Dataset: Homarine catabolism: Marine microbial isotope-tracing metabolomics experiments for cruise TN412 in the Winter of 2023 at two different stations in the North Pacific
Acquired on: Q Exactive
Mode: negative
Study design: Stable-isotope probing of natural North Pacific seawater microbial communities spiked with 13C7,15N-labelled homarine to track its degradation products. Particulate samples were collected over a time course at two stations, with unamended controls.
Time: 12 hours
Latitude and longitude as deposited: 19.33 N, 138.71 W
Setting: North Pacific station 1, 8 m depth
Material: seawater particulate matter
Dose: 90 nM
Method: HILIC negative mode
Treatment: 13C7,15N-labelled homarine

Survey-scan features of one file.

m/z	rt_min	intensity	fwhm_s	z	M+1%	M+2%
207.088	8.68	4.3e4	25	-	-	-
152.082	8.68	4.1e4	18	-	-	-
131.061	8.70	4.3e4	12	-	-	-
99.055	8.70	4.1e4	18	-	-	-
117.928	8.70	4.1e4	8	-	-	-
61.036	8.74	7.0e4	8	-	-	-
102.055	8.78	1.3e5	48	-	-	-
246.930	8.78	1.1e5	54	-	-	-
80.916	8.78	4.9e4	11	-	-	-
96.056	8.79	2.3e5	19	-	-	-
107.037	8.79	9.1e4	15	-	-	-
239.140	8.79	5.2e4	38	-	-	-
158.055	8.79	5.2e4	22	-	-	-
149.054	8.79	4.9e4	19	-	-	-
180.052	8.81	1.3e5	11	-	-	-
85.040	8.81	4.8e4	51	-	-	-
76.969	8.82	3.7e5	104	-	-	-
200.057	8.87	9.1e4	30	-	-	-
61.005	8.87	6.6e4	17	-	-	-
220.084	8.87	4.3e4	13	-	-	-
134.059	8.87	4.3e4	7	-	-	-
61.001	8.90	2.7e5	5	-	-	-
125.071	8.90	4.5e4	17	-	-	-
76.003	8.91	7.1e4	38	-	-	-
137.071	8.93	4.7e4	20	-	-	-
131.061	8.93	4.1e4	27	-	-	-
93.008	8.94	2.3e5	26	-	-	-
61.027	8.94	6.8e4	26	-	-	-
115.039	8.94	5.4e4	28	-	-	-
131.043	8.94	5.3e4	40	-	-	-
108.044	8.94	4.2e4	34	-	-	-
81.045	8.96	4.9e5	11	-	-	-
205.073	8.96	5.7e4	30	-	-	-
172.051	8.96	4.5e4	27	-	-	-
117.020	8.97	1.2e5	5	-	-	-
174.067	8.97	1.2e5	26	-	-	-
107.037	8.97	9.7e4	15	-	-	-
96.044	8.97	6.1e4	34	-	-	-
179.093	8.97	4.9e4	11	-	-	-
132.019	8.97	4.8e4	30	-	-	-
201.089	8.97	4.7e4	31	-	-	-
227.105	8.97	4.6e4	20	-	-	-
215.069	8.97	4.3e4	49	-	-	-
97.003	8.97	4.3e4	7	-	-	-
251.105	8.97	4.1e4	7	-	-	-
74.024	8.99	1.4e5	104	-	-	-
238.949	8.99	8.2e4	55	-	-	-
154.947	8.99	6.7e4	53	-	-	-
93.028	8.99	5.6e4	8	-	-	-
212.017	8.99	5.2e4	120	-	-	-
252.100	8.99	4.3e4	8	-	-	-
95.979	9.02	1.4e5	210	-	-	-
157.012	9.02	4.6e4	18	-	-	-
185.046	9.02	4.3e4	27	-	-	-
75.008	9.04	4.3e5	13	-	-	-
87.008	9.04	5.5e4	62	-	-	-
215.010	9.04	5.0e4	24	-	-	-
177.041	9.04	4.0e4	23	-	-	-
150.041	9.05	4.0e5	12	-	-	-
187.081	9.05	5.0e4	20	-	-	-
134.059	9.05	4.2e4	14	-	-	-
133.015	9.07	4.7e4	13	-	-	-
214.081	9.08	1.5e5	59	-	-	-
172.023	9.08	6.7e4	8	-	-	-
256.236	9.08	4.4e4	20	-	-	-
61.036	9.10	6.3e4	19	-	-	-
134.981	9.10	4.8e4	32	-	-	-
119.035	9.10	4.7e4	20	-	-	-
207.088	9.10	4.4e4	10	-	-	-
170.996	9.11	1.1e5	53	-	-	-
72.992	9.11	5.6e4	54	-	-	-
112.051	9.11	4.4e4	20	-	-	-
81.045	9.13	4.7e5	14	-	-	-
123.067	9.13	9.6e4	12	-	-	-
135.030	9.13	8.3e4	21	-	-	-
147.056	9.13	6.2e4	20	-	-	-
255.100	9.13	5.2e4	18	-	-	-
176.046	9.13	4.8e4	22	-	-	-
214.110	9.13	4.1e4	6	-	-	-
151.070	9.13	4.1e4	10	-	-	-
252.100	9.13	4.0e4	6	-	-	-
135.019	9.16	4.7e4	9	-	-	-
180.958	9.19	1.8e5	81	-	-	-
95.979	9.19	1.5e5	78	-	-	-
172.957	9.19	1.3e5	59	-	-	-
103.029	9.22	4.7e4	19	-	-	-
116.928	9.24	1.9e5	123	-	-	-
102.055	9.24	1.5e5	10	-	-	-
95.975	9.24	7.1e4	59	-	-	-
235.121	9.24	5.3e4	25	-	-	-
253.093	9.25	1.2e5	13	-	-	-
172.976	9.25	8.2e4	36	-	-	-
71.013	9.25	5.3e4	20	-	-	-
142.962	9.25	4.0e4	9	-	-	-
125.071	9.27	4.2e4	12	-	-	-
146.024	9.27	4.0e4	6	-	-	-
140.965	9.29	1.8e5	71	-	-	-
96.976	9.29	1.1e5	58	-	-	-
61.027	9.29	8.1e4	9	-	-	-
198.956	9.29	6.2e4	32	-	-	-
78.918	9.30	4.9e5	4	-	-	-
87.044	9.35	2.9e5	108	-	-	-
157.011	9.35	5.2e4	7	-	-	-
190.974	9.35	4.0e4	21	-	-	-
96.056	9.36	1.8e5	8	-	-	-
132.983	9.36	1.8e5	37	-	-	-
61.018	9.36	8.9e4	16	-	-	-
139.050	9.36	8.6e4	7	-	-	-
121.029	9.36	8.5e4	48	-	-	-
76.003	9.36	6.0e4	10	-	-	-
149.054	9.36	5.2e4	10	-	-	-
119.043	9.36	4.3e4	7	-	-	-
80.964	9.38	5.2e5	199	-	-	-
163.896	9.38	6.8e4	5	-	-	-
165.894	9.38	6.2e4	6	-	-	-
151.039	9.38	5.8e4	18	-	-	-
134.960	9.38	5.5e4	55	-	-	-
103.998	9.38	5.3e4	55	-	-	-
92.049	9.39	1.3e5	237	-	-	-
179.057	9.39	6.8e4	4	-	-	-
134.054	9.39	5.2e4	8	-	-	-
125.071	9.39	4.6e4	6	-	-	-
203.057	9.39	4.4e4	7	-	-	-
144.056	9.41	2.7e5	18	-	-	-
158.035	9.41	6.2e4	10	-	-	-
76.987	9.42	1.8e5	4	-	-	-
132.039	9.42	5.6e4	12	-	-	-
305.680	9.42	5.5e4	10	-	-	-
151.025	9.42	5.3e4	7	-	-	-
226.074	9.42	4.6e4	9	-	-	-
61.017	9.46	2.7e5	9	-	-	-
90.009	9.49	4.7e5	15	-	-	-
191.093	9.49	1.4e5	16	-	-	-
203.093	9.49	9.5e4	18	-	-	-
61.036	9.49	8.5e4	38	-	-	-
200.057	9.49	7.9e4	12	-	-	-
118.040	9.50	4.7e5	15	-	-	-
157.051	9.50	4.5e5	9	-	-	-
122.035	9.50	4.4e5	5	-	-	-
162.067	9.50	3.4e5	5	-	-	-
107.024	9.50	3.3e5	5	-	-	-
177.078	9.50	2.8e5	5	-	-	-
146.072	9.50	2.5e5	7	-	-	-
108.019	9.50	2.4e5	6	-	-	-
96.056	9.50	2.2e5	8	-	-	-
133.040	9.50	1.8e5	10	-	-	-
101.060	9.50	1.5e5	91	-	-	-
156.056	9.50	1.2e5	18	-	-	-
159.031	9.50	8.5e4	10	-	-	-
123.019	9.50	7.9e4	15	-	-	-
129.091	9.50	7.1e4	21	-	-	-
216.898	9.50	5.4e4	9	-	-	-
180.842	9.52	3.3e5	27	-	-	-
61.998	9.52	1.3e5	126	-	-	-
304.729	9.52	1.2e5	23	-	-	-
61.027	9.52	9.9e4	13	-	-	-
302.731	9.52	7.5e4	4	-	-	-
138.906	9.52	4.1e4	7	-	-	-
254.882	9.53	1.3e5	29	-	-	-
138.019	9.53	7.6e4	14	-	-	-
61.017	9.55	2.1e5	11	-	-	-
61.001	9.56	5.0e5	29	-	-	-
214.081	9.56	1.8e5	5	-	-	-
265.922	9.56	1.1e5	13	-	-	-
80.929	9.56	8.4e4	19	-	-	-
158.844	9.58	1.3e5	21	-	-	-
302.683	9.58	1.1e5	38	-	-	-
61.027	9.58	9.6e4	26	-	-	-
267.920	9.58	8.9e4	7	-	-	-
386.641	9.58	6.2e4	8	-	-	-
252.884	9.59	1.4e5	23	-	-	-
320.730	9.59	1.1e5	16	-	-	-
263.925	9.59	7.1e4	15	-	-	-
160.842	9.61	2.5e5	20	-	-	-
200.823	9.61	1.9e5	20	-	-	-
268.732	9.61	1.8e5	16	-	-	-
155.001	9.61	1.7e5	10	-	-	-
258.814	9.61	1.1e5	21	-	-	-
177.869	9.61	9.8e4	13	-	-	-
202.821	9.63	1.3e5	7	-	-	-
290.007	9.63	9.6e4	18	-	-	-
123.856	9.63	5.3e4	21	-	-	-
303.682	9.64	9.8e4	33	-	-	-
150.030	9.64	9.0e4	15	-	-	-
61.001	9.66	3.9e5	5	-	-	-
61.115	9.66	2.2e5	29	-	-	-
261.742	9.66	1.6e5	14	-	-	-
304.681	9.66	1.5e5	19	-	-	-
162.840	9.66	1.4e5	14	-	-	-
260.811	9.66	9.0e4	21	-	-	-
198.825	9.66	8.5e4	20	-	-	-
188.057	9.66	8.0e4	6	-	-	-
222.765	9.66	5.0e4	11	-	-	-
375.605	9.67	3.0e5	5	-	-	-
294.689	9.67	2.7e5	4	-	-	-
296.687	9.67	2.3e5	6	-	-	-
373.608	9.67	2.0e5	7	-	-	-
377.603	9.67	1.2e5	14	-	-	-
183.067	9.67	1.2e5	7	-	-	-
225.089	9.67	1.1e5	7	-	-	-
292.005	9.67	8.8e4	16	-	-	-
212.018	9.69	4.9e4	7	-	-	-
100.039	9.70	9.5e4	10	-	-	-
93.045	9.70	5.1e4	32	-	-	-
216.898	9.70	4.2e4	12	-	-	-
152.046	9.72	9.9e4	9	-	-	-
114.019	9.72	9.7e4	24	-	-	-
164.082	9.72	8.2e4	5	-	-	-
301.684	9.72	8.0e4	38	-	-	-
286.732	9.72	7.9e4	24	-	-	-
121.059	9.72	7.4e4	6	-	-	-
176.082	9.72	7.3e4	23	-	-	-
188.094	9.72	6.2e4	32	-	-	-
240.816	9.72	5.3e4	12	-	-	-
110.035	9.73	3.9e5	6	-	-	-
111.055	9.73	3.3e5	14	-	-	-
214.081	9.73	1.6e5	32	-	-	-
104.024	9.73	1.5e5	4	-	-	-
113.035	9.73	1.1e5	12	-	-	-
117.020	9.73	9.9e4	11	-	-	-
162.078	9.73	8.6e4	25	-	-	-
136.909	9.73	7.0e4	10	-	-	-
305.680	9.73	6.8e4	16	-	-	-
84.044	9.73	6.7e4	26	-	-	-
300.685	9.73	4.2e4	9	-	-	-
178.844	9.75	3.0e5	27	-	-	-
298.686	9.75	1.1e5	22	-	-	-
302.731	9.75	9.4e4	12	-	-	-
348.707	9.75	8.6e4	18	-	-	-
138.019	9.75	7.4e4	28	-	-	-
151.039	9.75	6.9e4	15	-	-	-
308.676	9.75	6.3e4	12	-	-	-
179.844	9.75	5.4e4	6	-	-	-
76.987	9.76	2.0e5	5	-	-	-
284.733	9.78	1.0e5	22	-	-	-
218.896	9.80	1.0e5	21	-	-	-
72.992	9.80	5.1e4	8	-	-	-
220.894	9.81	5.7e4	7	-	-	-
148.062	9.83	7.1e4	13	-	-	-
129.091	9.83	6.7e4	15	-	-	-
143.036	9.83	6.0e4	28	-	-	-
96.911	9.83	5.9e4	28	-	-	-
71.013	9.83	5.8e4	38	-	-	-
146.024	9.83	4.3e4	16	-	-	-
196.897	9.83	4.0e4	8	-	-	-
117.091	9.84	6.6e4	31	-	-	-
306.679	9.86	1.0e5	20	-	-	-
283.630	9.86	4.6e4	7	-	-	-
237.089	9.89	6.6e4	8	-	-	-
158.035	9.89	5.0e4	21	-	-	-
125.071	9.89	4.6e4	9	-	-	-
89.013	9.90	1.5e5	30	-	-	-
158.047	9.90	1.1e5	18	-	-	-
204.089	9.90	8.1e4	15	-	-	-
115.029	9.90	8.0e4	16	-	-	-
95.060	9.90	7.2e4	14	-	-	-
122.071	9.90	5.8e4	31	-	-	-
131.044	9.90	4.3e4	8	-	-	-
184.062	9.92	1.1e5	10	-	-	-
119.035	9.92	4.3e4	16	-	-	-
120.908	9.92	4.2e4	13	-	-	-
85.040	9.92	4.2e4	16	-	-	-
168.049	9.93	7.1e4	29	-	-	-
90.970	9.95	1.8e5	43	-	-	-
166.062	9.95	9.0e4	27	-	-	-
127.050	9.95	8.3e4	21	-	-	-
94.040	9.95	8.1e4	7	-	-	-
94.004	9.95	7.5e4	10	-	-	-
110.024	9.95	6.5e4	26	-	-	-
80.011	9.95	6.3e4	18	-	-	-
76.003	9.95	6.3e4	7	-	-	-
255.100	9.95	5.8e4	12	-	-	-
76.990	9.97	1.8e5	58	-	-	-
140.965	9.97	1.8e5	18	-	-	-
256.947	9.97	5.8e4	18	-	-	-
212.018	9.97	4.3e4	18	-	-	-
238.949	9.98	7.9e4	17	-	-	-
61.027	9.98	6.9e4	27	-	-	-
122.967	9.98	6.7e4	9	-	-	-
138.030	10.00	7.6e4	22	-	-	-
163.896	10.00	4.5e4	23	-	-	-
229.084	10.00	4.3e4	12	-	-	-
136.051	10.01	5.2e5	15	1	8	-
81.045	10.01	5.0e5	53	-	-	-
150.066	10.01	3.8e5	32	-	-	-
162.067	10.01	3.0e5	10	-	-	-
173.083	10.01	2.1e5	15	-	-	-
76.987	10.01	1.9e5	5	-	-	-
198.078	10.01	1.8e5	15	-	-	-
135.055	10.01	1.5e5	10	-	-	-
202.073	10.01	1.5e5	16	-	-	-
174.078	10.01	1.1e5	23	-	-	-
201.078	10.01	1.1e5	19	-	-	-
139.050	10.01	1.0e5	5	-	-	-
120.019	10.01	1.0e5	13	-	-	-
135.030	10.01	9.9e4	19	-	-	-
123.019	10.01	9.0e4	7	-	-	-
188.057	10.01	8.7e4	16	-	-	-
155.036	10.01	8.1e4	16	-	-	-
142.040	10.01	7.6e4	7	-	-	-
246.930	10.01	7.4e4	12	-	-	-
200.057	10.01	7.3e4	15	-	-	-
243.100	10.01	6.8e4	21	-	-	-
72.008	10.01	6.3e4	31	-	-	-
84.027	10.01	5.9e4	8	-	-	-
241.085	10.01	5.6e4	23	-	-	-
185.046	10.01	5.1e4	7	-	-	-
199.062	10.01	5.0e4	32	-	-	-
172.070	10.01	5.0e4	15	-	-	-
108.044	10.01	4.3e4	7	-	-	-
108.032	10.01	4.0e4	13	-	-	-
95.975	10.03	4.2e4	30	-	-	-
116.928	10.04	1.2e5	19	-	-	-
268.071	10.04	6.3e4	23	-	-	-
151.039	10.04	4.7e4	11	-	-	-
213.089	10.07	8.6e4	8	-	-	-
165.894	10.07	5.7e4	24	-	-	-
117.020	10.09	8.5e4	16	-	-	-
230.105	10.09	6.5e4	47	-	-	-
76.990	10.11	1.7e5	4	-	-	-
172.976	10.11	1.1e5	19	-	-	-
253.093	10.12	1.3e5	10	-	-	-
134.960	10.12	6.8e4	22	-	-	-
172.957	10.12	5.7e4	18	-	-	-
191.975	10.12	5.6e4	17	-	-	-
192.972	10.12	5.0e4	19	-	-	-
140.965	10.14	1.5e5	6	-	-	-
180.958	10.14	1.2e5	19	-	-	-
190.974	10.14	9.5e4	21	-	-	-
198.956	10.14	7.6e4	18	-	-	-
84.027	10.14	5.7e4	11	-	-	-
154.061	10.14	4.5e4	15	-	-	-
132.983	10.15	3.0e5	27	-	-	-
107.037	10.15	8.1e4	37	-	-	-
133.984	10.15	8.0e4	25	-	-	-
159.030	10.15	5.2e4	27	-	-	-
61.001	10.17	4.1e5	34	-	-	-
76.990	10.17	1.7e5	23	-	-	-
75.993	10.17	1.6e5	42	-	-	-
103.998	10.17	6.4e4	32	-	-	-
148.961	10.17	4.1e4	6	-	-	-
134.981	10.18	1.0e5	29	-	-	-
87.008	10.18	5.0e4	34	-	-	-
198.924	10.20	4.6e4	4	-	-	-
165.019	10.20	4.3e4	15	-	-	-
214.081	10.21	1.3e5	11	-	-	-
61.003	10.23	7.8e4	10	-	-	-
136.891	10.26	1.4e5	35	-	-	-
152.947	10.26	5.1e4	14	-	-	-
190.943	10.26	4.9e4	9	-	-	-
184.927	10.26	4.7e4	17	-	-	-
214.081	10.27	1.2e5	27	-	-	-
182.930	10.29	1.1e5	7	-	-	-
138.874	10.31	2.3e5	15	-	-	-
150.950	10.31	9.2e4	11	-	-	-
132.867	10.31	6.8e4	35	-	-	-
187.097	10.31	6.7e4	10	-	-	-
140.872	10.31	6.0e4	20	-	-	-
132.019	10.31	4.6e4	31	-	-	-
170.833	10.32	6.9e4	24	-	-	-
61.027	10.32	6.5e4	33	-	-	-
172.051	10.32	4.2e4	10	-	-	-
215.033	10.32	4.0e4	12	-	-	-
138.030	10.34	6.5e4	9	-	-	-
136.877	10.35	2.2e5	15	-	-	-
105.045	10.37	5.0e5	13	-	-	-
134.035	10.37	5.0e5	24	1	7	-
122.035	10.37	4.9e5	10	-	-	-
66.009	10.37	4.8e5	13	-	-	-
163.062	10.37	4.6e5	16	1	9	-
164.835	10.37	4.5e5	6	-	-	-
147.067	10.37	3.9e5	14	-	-	-
201.802	10.37	3.8e5	6	-	-	-
175.062	10.37	3.5e5	14	-	-	-
90.009	10.37	3.4e5	17	-	-	-
124.051	10.37	2.6e5	29	-	-	-
173.083	10.37	2.2e5	8	-	-	-
61.017	10.37	2.1e5	7	-	-	-
84.019	10.37	2.1e5	12	-	-	-
108.056	10.37	2.0e5	7	-	-	-
135.067	10.37	1.9e5	4	-	-	-
206.789	10.37	1.9e5	5	-	-	-
179.057	10.37	1.7e5	4	-	-	-
74.961	10.37	1.7e5	5	-	-	-
138.066	10.37	1.7e5	20	-	-	-
161.046	10.37	1.6e5	9	-	-	-
200.094	10.37	1.6e5	5	-	-	-
204.791	10.37	1.6e5	4	-	-	-
202.073	10.37	1.5e5	8	-	-	-
160.062	10.37	1.4e5	5	-	-	-
94.040	10.37	1.3e5	7	-	-	-
216.089	10.37	1.2e5	14	-	-	-
225.089	10.37	1.2e5	8	-	-	-
166.062	10.37	1.0e5	13	-	-	-
178.062	10.37	9.8e4	11	-	-	-
137.046	10.37	9.5e4	9	-	-	-
151.062	10.37	7.8e4	11	-	-	-
117.020	10.37	7.6e4	15	-	-	-
72.992	10.37	7.5e4	13	-	-	-
186.044	10.37	6.6e4	9	-	-	-
